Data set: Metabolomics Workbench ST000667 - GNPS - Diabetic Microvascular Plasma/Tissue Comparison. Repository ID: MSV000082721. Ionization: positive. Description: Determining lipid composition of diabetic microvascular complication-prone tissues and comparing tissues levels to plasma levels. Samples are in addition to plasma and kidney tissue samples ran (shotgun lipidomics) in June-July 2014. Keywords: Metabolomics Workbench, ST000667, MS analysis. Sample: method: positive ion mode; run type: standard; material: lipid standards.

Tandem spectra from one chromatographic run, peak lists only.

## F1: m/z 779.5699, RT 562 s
MAJOR (>25%): 744.626. MINOR (<25%): 209.012, 221.050, 222.054, 237.047, 238.045, 240.061, 406.247, 462.298, 473.333, 474.329, 490.321, 490.337, 491.331, 491.357, 492.341, 508.336, 640.633, 681.634, 697.606, 714.565, 726.610, 732.585, 743.451, 743.621, 761.632, 762.611, 762.642.

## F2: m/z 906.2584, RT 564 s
MAJOR (>25%): 355.070, 429.089, 906.257. MINOR (<25%): 147.065, 207.032, 221.085, 225.043, 239.095, 266.999, 281.052, 295.104, 299.062, 341.018, 359.028, 369.122, 400.985, 415.037, 489.055, 503.108, 577.126, 651.145, 889.232, 903.349.

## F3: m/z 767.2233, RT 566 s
MAJOR (>25%): 223.064, 281.052, 297.082, 355.071, 371.102, 429.088, 445.122, 767.230. MINOR (<25%): 73.045, 147.063, 207.033, 221.089, 225.037, 266.999, 268.977, 285.014, 299.063, 341.020, 359.026, 415.051, 503.106, 519.153, 626.850, 706.956.

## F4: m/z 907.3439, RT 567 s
MAJOR (>25%): 221.085, 281.053, 341.020, 355.072, 356.073, 429.090, 430.092. MINOR (<25%): 147.066, 207.033, 222.086, 225.044, 239.096, 267.001, 282.053, 295.105, 296.105, 299.063, 300.064, 342.021, 359.030, 360.031, 369.123, 370.124, 400.987, 401.987, 415.038, 416.039, 489.057, 490.058, 503.109, 504.110, 577.128, 578.128, 652.147, 890.236, 904.344.

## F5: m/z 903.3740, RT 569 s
MAJOR (>25%): 451.217, 603.521, 739.462, 743.448, 743.474, 843.414, 886.563. MINOR (<25%): 59.072, 226.050, 299.059, 356.072, 393.026, 472.962, 473.323, 571.023, 649.020, 764.368, 780.852, 843.016, 843.280, 843.358, 843.381, 843.472, 843.570, 883.415, 903.363.

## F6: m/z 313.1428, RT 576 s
MAJOR (>25%): 91.055, 149.024, 205.087. MINOR (<25%): 59.064, 62.986, 65.043, 72.068, 105.030, 105.040, 144.987, 187.030, 222.114, 226.988, 226.997, 269.032, 296.190, 313.147.

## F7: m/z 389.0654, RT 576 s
MAJOR (>25%): 116.968, 195.035. MINOR (<25%): 134.977, 152.988, 329.006, 371.055, 389.066.

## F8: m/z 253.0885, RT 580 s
MAJOR (>25%): 59.062, 116.968, 195.036. MINOR (<25%): 88.936, 114.953, 134.979, 152.990, 253.089.

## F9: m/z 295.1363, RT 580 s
MAJOR (>25%): 116.968, 195.036, 237.083. MINOR (<25%): 134.978, 152.991, 295.137.

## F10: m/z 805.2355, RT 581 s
MAJOR (>25%): 281.053, 341.013, 355.069, 356.074, 429.086, 579.533, 743.442, 743.466, 745.497, 805.243. MINOR (<25%): 207.032, 223.061, 225.043, 297.084, 371.104, 372.087, 430.086, 445.132, 500.696, 536.926, 579.554, 624.912, 690.826, 742.974, 743.077, 743.188, 744.996, 745.087, 766.234.

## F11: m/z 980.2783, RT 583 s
MAJOR (>25%): 355.070, 429.088, 503.106, 980.273. MINOR (<25%): 147.066, 149.045, 207.032, 221.085, 225.043, 239.095, 266.999, 281.051, 295.103, 299.062, 326.965, 341.018, 359.029, 369.122, 400.984, 415.036, 475.004, 489.055, 563.073, 577.124, 651.143, 725.161, 947.214, 963.250, 977.120.

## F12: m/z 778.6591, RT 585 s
MAJOR (>25%): 743.618, 761.628, 778.656. MINOR (<25%): 193.016, 209.011, 221.048, 237.043, 243.035, 255.049, 461.288, 473.328, 479.295, 491.338, 535.468, 725.601, 731.586, 761.670.
